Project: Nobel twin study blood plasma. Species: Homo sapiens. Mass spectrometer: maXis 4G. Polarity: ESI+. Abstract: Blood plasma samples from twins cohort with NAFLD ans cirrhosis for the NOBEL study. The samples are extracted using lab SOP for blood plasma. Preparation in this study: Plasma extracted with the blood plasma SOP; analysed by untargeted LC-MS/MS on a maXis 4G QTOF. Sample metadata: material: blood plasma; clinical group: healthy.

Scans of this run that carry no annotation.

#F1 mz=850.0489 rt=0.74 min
m/z (Th),RelativeIntensity
808.0005,100
808.9962,19
299.9264,15
810.0140,11
850.0560,11
445.0067,8
175.9854,7
315.9359,7
227.9229,7
422.8477,7
419.9593,7
471.9632,6
210.0561,6
355.8045,6
687.8813,6
225.9292,6
614.3536,6
248.9118,6
430.8748,6
151.9904,6
504.9953,6
696.0016,6
367.8726,5
534.0004,5
203.0903,5
321.9409,5
421.9867,5
350.0853,5

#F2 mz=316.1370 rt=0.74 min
m/z (Th),RelativeIntensity
316.1391,100
166.0871,16
181.1207,15
191.0022,14
201.0291,14
237.0769,14
132.9740,13
179.0066,13
124.9926,12
249.1887,12
254.9914,12
149.0602,11
177.9674,11
105.0344,10
205.1957,10
257.2288,10
293.1241,10
279.9634,10
93.0528,9
180.9841,9
201.0634,8
299.0697,8
193.0680,7
212.9840,7
264.9215,7
167.0910,7
257.1335,7
258.2547,7

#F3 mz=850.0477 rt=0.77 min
m/z (Th),RelativeIntensity
808.0002,100
391.9350,15
850.0441,13
203.0524,13
676.0013,10
809.0139,10
299.9257,9
207.9156,8
609.0405,8
301.9207,7
358.9403,7
451.9534,7
379.9644,7
210.0161,7
258.9706,7
676.3369,7
236.9626,7
232.0921,6
164.9197,6
596.7728,6
676.9739,6
752.6638,6
257.9828,6
523.9548,6
547.0970,6
245.9373,6
429.9559,6
516.9673,6

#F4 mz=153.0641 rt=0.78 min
m/z (Th),RelativeIntensity
153.0652,100
136.0392,12
93.0372,11
106.9907,10
123.9665,8
80.0483,8
125.0556,8
126.0646,8
134.9462,8
112.9687,6
133.9661,5
125.0050,4

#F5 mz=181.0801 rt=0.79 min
m/z (Th),RelativeIntensity
141.9588,100
97.9686,46
159.9686,29
136.0738,22
113.9640,16
95.9721,16
119.0532,15
121.0336,14
113.0411,13
111.9706,12
139.9598,11
136.9537,10
107.9485,9
112.0878,9
84.9596,9
163.9400,9
112.9584,9
123.0431,8
136.9927,8
165.0823,8
165.0459,8
147.0599,8
130.9984,7
162.0650,7
118.9472,7
152.9674,6
157.9728,6
129.9606,6

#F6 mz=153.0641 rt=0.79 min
m/z (Th),RelativeIntensity
153.0646,100
125.0597,18
93.0327,15
137.0479,12
89.9369,11
133.9291,11
97.1029,10
126.0587,8
136.0375,8

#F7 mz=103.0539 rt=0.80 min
m/z (Th),RelativeIntensity
103.0542,100
84.9587,18

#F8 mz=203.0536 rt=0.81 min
m/z (Th),RelativeIntensity
159.9689,100
203.0537,50
118.9416,43
84.9596,32
141.9581,26
145.0679,17
136.9497,16
163.0013,15
186.9638,13
160.0635,12
160.9879,10
197.0106,10
176.9989,10
177.9781,9
178.9967,9
128.9374,9
180.9790,8
196.9798,8
161.0082,8
105.9604,7
142.9809,7
141.0401,7
157.9883,7
176.0050,7
112.9559,7
149.0955,7
143.9577,6
181.0392,6

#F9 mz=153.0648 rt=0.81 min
m/z (Th),RelativeIntensity
153.0664,100
93.0325,16
136.0427,11
117.9371,10
111.0806,10
95.0165,9
111.0622,8
135.9430,7
116.9303,6
108.0773,6
116.9809,6
134.9894,6

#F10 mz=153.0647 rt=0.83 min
m/z (Th),RelativeIntensity
153.0654,100
125.0591,14
93.0307,12
118.9071,8
111.0448,6
126.0870,6
109.0623,5
115.9455,4
110.0555,3

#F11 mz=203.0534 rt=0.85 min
m/z (Th),RelativeIntensity
118.9424,100
141.9576,97
159.9691,92
136.9522,63
203.0537,42
84.9587,37
179.0003,34
181.0421,29
88.9313,23
118.9655,23
142.9778,23
113.9639,22
145.0644,19
102.9530,18
97.9660,17
145.0192,16
100.9475,15
99.9475,14
105.9617,14
174.0370,14
131.9767,13
179.1231,13
114.9466,12
144.0049,12
180.9782,12
181.0104,12
148.9903,11
150.9523,11

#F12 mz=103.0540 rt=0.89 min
m/z (Th),RelativeIntensity
103.0542,100
84.9601,26
84.0788,10

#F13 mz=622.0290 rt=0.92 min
m/z (Th),RelativeIntensity
622.0300,100
540.0105,10
269.9348,6
393.9680,5
289.9438,4
558.0087,4
475.9975,4
309.9510,3
274.9317,3
225.9286,3
190.9728,2
351.9524,2
290.9192,2
229.9281,2
339.9768,2
287.9406,2
264.9459,2
413.8949,2
457.9917,2
294.9379,2
228.9248,2
337.2218,2
186.9570,2
290.9874,2
203.0509,2
395.9633,2
477.9670,2
80.9464,1

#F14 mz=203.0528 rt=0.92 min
m/z (Th),RelativeIntensity
159.9717,100
141.9577,79
118.9435,71
136.9533,49
97.9692,48
84.9612,43
160.9691,34
178.9780,34
113.9650,24
128.9811,23
167.9764,19
102.9699,19
116.9717,19
145.0166,18
163.0995,18
158.9703,17
88.9310,16
128.9400,16
101.9451,15
167.0100,15
161.9904,15
177.0043,15
146.9387,14
146.9976,14
99.9471,14
131.9704,14
88.9575,14
114.9957,13

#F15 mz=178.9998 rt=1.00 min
m/z (Th),RelativeIntensity
118.9435,100
150.0581,100
138.0677,98
118.0878,85
119.0688,85
88.0133,64
101.0583,59
101.0934,59
134.9430,56
162.9716,51
139.9677,34
95.9711,25
96.9926,25
148.0475,25
84.9578,19

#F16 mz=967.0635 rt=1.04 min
m/z (Th),RelativeIntensity
922.0085,100
439.9334,14
259.9601,13
863.5297,12
924.0187,12
317.0148,12
267.9971,11
329.9292,11
673.9532,11
458.5151,9
677.9599,9
510.0529,9
785.2643,9
250.9155,8
565.9521,8
629.3746,8
229.9230,8
332.0237,8
593.9917,7
636.7841,7
721.6928,7
963.9121,7
247.9307,7
394.9159,7
603.0420,7
641.8583,7
529.9292,7
539.1048,7

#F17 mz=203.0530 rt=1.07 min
m/z (Th),RelativeIntensity
141.9579,100
159.9699,94
118.9417,77
84.9587,32
145.0189,31
203.0505,22
151.0671,21
116.8884,18
113.9919,16
169.0887,16
89.9408,16
109.1225,15
132.9764,15
114.9857,14
99.0454,13
163.0292,13
176.9888,13
102.9683,13
160.9945,13
182.0443,13
112.1127,13
129.9908,13
177.9724,13
128.9380,12
179.0000,12
134.9513,12
183.9694,12
116.9736,11

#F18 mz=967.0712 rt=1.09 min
m/z (Th),RelativeIntensity
922.0067,100
923.0179,32
532.0889,15
657.9826,15
643.9647,14
791.9387,13
565.9588,13
785.7861,13
396.7466,12
435.9180,12
584.4219,12
250.9160,12
317.9345,12
210.0475,12
321.9275,11
515.9563,11
915.4593,11
267.8650,10
729.8956,10
80.9503,9
299.0613,9
636.8756,9
331.9756,9
454.9342,9
848.9343,8
543.9455,8
926.8253,8
806.6294,7

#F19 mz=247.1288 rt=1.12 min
m/z (Th),RelativeIntensity
247.1310,100
118.0875,65
84.0435,45
184.0997,28
185.1004,16
100.9736,12
230.1034,12
166.0888,12
220.8822,11
116.9322,11
161.0155,11
237.0002,11
237.0757,10
240.0488,10
151.0206,10
119.0892,10
162.0092,10
151.0741,9
229.0951,9
84.9619,9
116.9493,9
183.1196,9
237.0484,9
204.9972,8
188.0698,8
129.0105,8
207.0102,8
173.0117,7

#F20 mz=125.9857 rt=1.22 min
m/z (Th),RelativeIntensity
84.9602,100
79.0532,14
102.9711,11
97.0076,5

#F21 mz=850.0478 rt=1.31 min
m/z (Th),RelativeIntensity
808.0027,100
675.9718,25
850.0508,20
809.0097,12
227.9249,12
248.9144,12
415.0163,10
448.0171,9
417.9683,9
432.0264,9
510.9716,8
523.9330,8
811.0171,8
245.9372,8
319.9362,8
221.9492,7
613.9166,7
439.9372,7
452.9075,7
583.9945,7
623.9633,7
712.5152,7
494.0230,7
200.9614,7
256.9658,7
274.9510,7
450.8997,7
443.8269,6

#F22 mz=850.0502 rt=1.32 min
m/z (Th),RelativeIntensity
808.0026,100
850.0412,35
809.0076,26
368.9713,8
193.1008,8
350.9646,8
563.9574,8
245.9404,7
708.5209,7
675.9874,7
440.3444,7
319.9283,6
807.9162,6
141.0481,6
808.7716,6
248.9315,6
227.9274,5
677.4088,5
232.9247,5
648.0737,5
83.0116,5
132.0416,5
322.7935,5
344.8429,5
263.0881,4
342.8942,4
363.9409,4
524.8013,4

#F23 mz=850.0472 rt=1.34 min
m/z (Th),RelativeIntensity
808.0039,100
185.9529,12
850.0461,12
675.9838,11
807.9362,9
563.9614,9
809.0052,9
154.9937,9
827.3378,8
319.9660,8
247.0505,8
173.9879,7
207.9217,7
561.9943,7
681.8971,7
167.9415,7
299.9184,7
343.3844,7
557.9790,7
303.2160,6
432.9318,6
568.2202,6
320.9362,6
524.9420,6
580.0969,6
600.9883,6
408.8650,6
115.0374,5

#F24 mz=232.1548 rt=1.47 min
m/z (Th),RelativeIntensity
232.1563,100
85.0254,34
144.1027,22
173.0796,20
144.0023,11
215.9934,10
151.9407,10
156.9605,9
128.9496,9
185.1187,8
88.0386,8
143.1164,7
191.9193,7
172.9114,7
83.0485,6
188.0952,6
166.9294,6
208.9735,5
157.0408,4

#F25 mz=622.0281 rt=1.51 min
m/z (Th),RelativeIntensity
622.0300,100
205.0967,24
267.9401,8
558.0155,7
188.0702,7
540.0148,6
475.9947,6
393.9678,5
268.9286,5
431.0360,5
285.9487,5
227.9243,4
269.9354,4
413.9716,4
146.0590,4
479.0155,4
414.9744,4
189.0708,3
247.9393,3
512.0737,3
349.9701,3
117.0551,3
373.9567,3
232.9319,3
462.0961,3
229.9214,3
245.9401,3
268.0803,3

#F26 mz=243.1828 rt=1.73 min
m/z (Th),RelativeIntensity
102.0920,100
243.1830,93
123.1188,69
185.0814,30
183.0717,24
136.9529,22
123.0795,20
239.0158,20
113.9626,19
205.0491,19
85.0270,18
140.0482,18
141.9599,18
189.9802,18
102.9484,18
176.9828,18
187.1066,18
95.0603,17
170.0943,17
209.1454,16
116.0837,14
97.9930,14
144.1043,14
221.0151,13
181.1239,12
199.0879,12
210.9643,12
219.0439,12

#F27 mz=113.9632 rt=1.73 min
m/z (Th),RelativeIntensity
113.9653,100
97.0647,16
112.0265,12
91.0601,12
90.9489,11
95.0832,10

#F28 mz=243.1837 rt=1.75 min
m/z (Th),RelativeIntensity
85.0295,100
243.1848,99
185.0811,54
113.9632,41
85.0659,27
141.9590,24
96.9750,20
144.0780,19
185.0564,19
191.0531,18
97.0277,18
175.0551,18
201.9877,17
182.0928,17
109.0619,16
125.9874,16
139.9986,16
183.9832,16
227.1017,16
219.0327,16
190.9894,15
116.9675,15
139.0357,14
155.0033,14
156.9906,14
158.9858,14
181.0742,14
185.0177,14

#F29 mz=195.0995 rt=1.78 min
m/z (Th),RelativeIntensity
195.1019,100
135.0446,14
168.0244,6
138.0641,6
136.9868,5
177.0193,5
167.0787,4
155.0177,3
169.1330,3
190.9850,3
139.1228,3
113.0762,3
99.0434,3
152.9580,3
139.9272,2
167.0041,2

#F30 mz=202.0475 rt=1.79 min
m/z (Th),RelativeIntensity
202.0497,100
118.9433,29
177.9787,23
84.9592,21
175.9788,20
157.0090,19
141.9568,18
179.0034,17
181.0376,17
159.9767,16
117.0710,15
162.0164,15
166.9060,15
128.9853,13
157.0950,13
97.9721,12
188.9711,12
133.0953,12
142.9661,12
170.0269,12
179.9801,11
186.8855,9
113.9630,8
161.0144,7
134.9922,6
188.9997,5

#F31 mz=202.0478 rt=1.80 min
m/z (Th),RelativeIntensity
202.0457,100
118.9430,20
141.9444,14
187.1124,14
133.9909,14
100.9687,13
99.9713,13
83.0492,12
165.0882,12
181.0481,11
141.9600,11
163.1158,11
136.9578,10
167.0567,10
178.9754,10
96.9363,8
159.9516,8
179.0246,7
196.9995,7
118.0635,6
200.1034,6
155.0612,5

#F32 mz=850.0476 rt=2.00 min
m/z (Th),RelativeIntensity
808.0004,100
232.9845,37
809.0203,17
850.0499,13
442.9787,13
438.0339,9
675.9667,9
245.9376,8
175.9890,7
228.9103,6
807.9030,6
319.9308,6
227.9301,5
206.0599,5
823.9886,5
390.9729,4
198.0910,4
233.9861,4
234.9797,4
317.9315,4
374.9736,4
165.9411,4
436.0518,4
437.9842,4
224.9849,4
410.9194,3
587.1690,3
814.3520,3

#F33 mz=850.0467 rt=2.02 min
m/z (Th),RelativeIntensity
808.0027,100
232.9843,39
850.0431,37
809.0047,25
675.9882,21
319.9410,16
442.9852,16
438.0196,12
299.9333,9
244.9791,9
807.1107,8
652.9662,7
183.9501,7
234.9752,7
641.9127,6
810.0014,6
216.9475,6
407.9711,5
482.9747,5
807.9072,5
215.9605,5
359.9519,5
754.9134,5
325.9296,5
495.3863,5
489.9357,5
243.0372,5
304.9623,5

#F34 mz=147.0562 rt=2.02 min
m/z (Th),RelativeIntensity
128.0477,100
128.9579,61
128.0222,42
130.0474,35

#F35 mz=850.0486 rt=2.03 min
m/z (Th),RelativeIntensity
808.0018,100
232.9834,45
850.0546,19
442.9871,19
808.9944,18
319.9404,17
675.9699,13
234.9802,12
523.9483,11
810.0090,11
249.9024,11
233.9920,9
785.4094,8
221.9470,8
239.0707,7
397.1265,7
437.9619,7
227.8958,6
263.9922,6
245.9351,5
266.9240,5
452.9741,5
693.9888,5
728.4089,5
127.9887,5
501.0006,5
563.9362,5
649.0048,5

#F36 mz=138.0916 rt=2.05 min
m/z (Th),RelativeIntensity
138.0930,100
119.0583,11
81.0720,9
123.0697,7
133.9546,5
108.9612,5
110.0983,5
79.0210,4

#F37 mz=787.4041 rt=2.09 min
m/z (Th),RelativeIntensity
599.3965,100
600.3926,45
298.1993,34
184.1700,25
601.3965,19
260.9991,17
451.4187,16
123.1179,16
603.8965,14
617.0181,14
430.8725,13
216.1174,12
232.9952,12
731.0444,12
686.8692,11
618.0909,10
442.9892,10
600.2509,10
631.3149,10
585.7990,9
513.2681,8
580.4517,8
692.1638,8
660.3325,8
302.1934,8
398.8391,8
159.0655,7
264.9685,7

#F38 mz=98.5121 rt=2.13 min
m/z (Th),RelativeIntensity
96.0082,100
87.0029,50
77.9978,35
82.0665,26

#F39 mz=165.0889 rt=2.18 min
m/z (Th),RelativeIntensity
165.0877,100
84.9605,44
122.0178,30
120.0249,15
150.0631,14
120.0796,12
125.9833,11
120.0577,9
147.0549,9
124.9889,9
79.0086,5

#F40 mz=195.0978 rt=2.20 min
m/z (Th),RelativeIntensity
121.0282,100
122.0350,8
139.0692,6
193.0810,4
152.1053,4
153.0073,4
178.9926,4
132.9490,4
170.9700,4
134.9921,3
150.9954,3
153.1029,3
154.9679,3

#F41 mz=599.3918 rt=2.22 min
m/z (Th),RelativeIntensity
599.3880,100
102.0930,45
159.9994,24
123.1190,22
439.8820,22
240.1417,20
324.2132,19
420.2421,19
587.5400,18
383.1158,18
238.8824,17
434.9402,17
281.1395,16
302.2045,16
494.0269,16
209.0721,16
386.2721,16
315.9901,15
344.1057,15
454.0135,15
464.8591,15
280.0498,15
298.2001,15
350.2337,15
422.1089,15
240.0269,15
160.9814,14
320.8982,14

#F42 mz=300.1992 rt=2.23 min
m/z (Th),RelativeIntensity
193.1373,100
300.1991,96
202.1098,12
128.1050,10
123.1158,8
84.0791,7
223.0081,7
102.0967,6
162.1492,6
235.0742,5
122.1063,4
216.1255,4
280.0906,4
97.0974,4
242.1381,4
211.1475,4
234.1822,4
240.0189,4
149.0122,4
144.9926,4
203.1078,4
244.1124,4
87.0437,4
101.0615,4
101.9519,4
146.0731,4
201.0731,4
228.1156,4

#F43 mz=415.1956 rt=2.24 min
m/z (Th),RelativeIntensity
159.0646,100
216.1253,80
413.2011,46
184.0758,41
174.0521,36
190.1369,35
413.2684,32
119.0622,31
247.7568,31
327.2047,30
131.9753,29
202.1128,28
210.1078,28
250.9494,28
413.4313,28
265.0033,27
332.1932,26
221.9998,26
321.9030,25
406.1825,25
158.0881,24
201.1040,24
228.9052,24
312.9721,24
357.2535,24
353.9697,23
132.1028,22
394.9497,22

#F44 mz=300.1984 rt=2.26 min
m/z (Th),RelativeIntensity
300.1985,100
193.1365,48
216.1248,26
102.0885,16
226.0749,13
91.0575,12
202.1048,11
176.0916,8
81.0713,7
187.1775,7
194.1417,7
239.1289,7
95.0873,7
163.0858,7
123.1165,7
145.0452,6
179.0174,6
151.0472,5
207.0861,5
233.0723,4
154.0191,4
182.0490,4
274.9887,4
87.9758,4
199.1788,3

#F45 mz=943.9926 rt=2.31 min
m/z (Th),RelativeIntensity
943.9834,100
543.5949,13
548.9641,12
523.9323,10
297.2100,10
499.0083,9
295.1701,9
650.0168,8
789.0494,8
238.1016,8
464.8267,8
524.8892,8
580.6494,8
450.7331,7
713.0637,7
451.2158,7
166.0961,6
885.1143,6
303.9717,6
772.9879,6
791.9547,6
301.0581,6
668.9507,6
671.9715,6
698.7987,6
726.8416,6
907.2872,6
470.1494,5

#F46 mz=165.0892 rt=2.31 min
m/z (Th),RelativeIntensity
165.0893,100
143.9941,35
125.9879,31
141.0510,15
121.0669,14
149.0550,12
124.0527,12
139.0862,11
122.0203,10
102.9708,10
163.1910,9

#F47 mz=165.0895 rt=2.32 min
m/z (Th),RelativeIntensity
165.0887,100
84.9610,18
105.0318,17
154.9033,14
148.0888,14
161.0034,13
122.0164,12
121.1038,12
162.0123,10
149.9534,9

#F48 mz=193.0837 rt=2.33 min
m/z (Th),RelativeIntensity
193.0869,100
170.9459,18
148.0187,18
150.0136,17
150.9861,14
151.0761,14
153.1888,13
170.9766,13
157.0088,12
135.0415,11
154.0610,11
150.9308,11
153.9610,11
178.0234,10
177.0891,9
126.9883,9
151.0395,9
149.9367,8
186.9538,4

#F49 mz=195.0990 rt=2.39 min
m/z (Th),RelativeIntensity
176.9761,100
115.9389,78
97.0690,76
154.9964,76
152.0465,74
153.0223,74
99.0050,67
135.0441,65
135.1178,65
138.0695,63
118.9166,57
137.0259,57
148.0040,50
131.9792,46
183.0278,43
154.9401,41
170.9447,35
177.0556,26
133.0371,24
176.1085,22

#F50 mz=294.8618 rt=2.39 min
m/z (Th),RelativeIntensity
294.8645,100
123.1165,55
216.1231,40
202.1063,37
143.0945,34
252.0283,31
250.1549,26
293.1149,25
271.1770,23
145.0494,23
122.9672,21
250.8437,21
271.9572,20
101.0000,20
237.0674,20
102.0954,19
126.0569,18
197.0444,18
210.1246,18
256.0494,18
96.9941,17
167.9183,17
234.9507,17
268.9171,17
121.0592,16
158.9256,15
243.0732,15
118.9913,14

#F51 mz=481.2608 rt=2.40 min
m/z (Th),RelativeIntensity
481.2669,100
332.0704,12
195.1057,12
334.9409,12
84.0424,11
233.9155,11
265.0357,9
394.9317,9
413.0593,9
417.2483,9
412.0599,8
83.0877,8
135.0021,8
102.0578,8
393.0495,8
446.0751,8
289.0558,8
307.1308,8
180.9076,7
252.9908,7
199.0609,7
389.0704,7
180.0637,7
421.0668,7
200.9156,6
251.0693,6
440.9807,6
225.9593,6
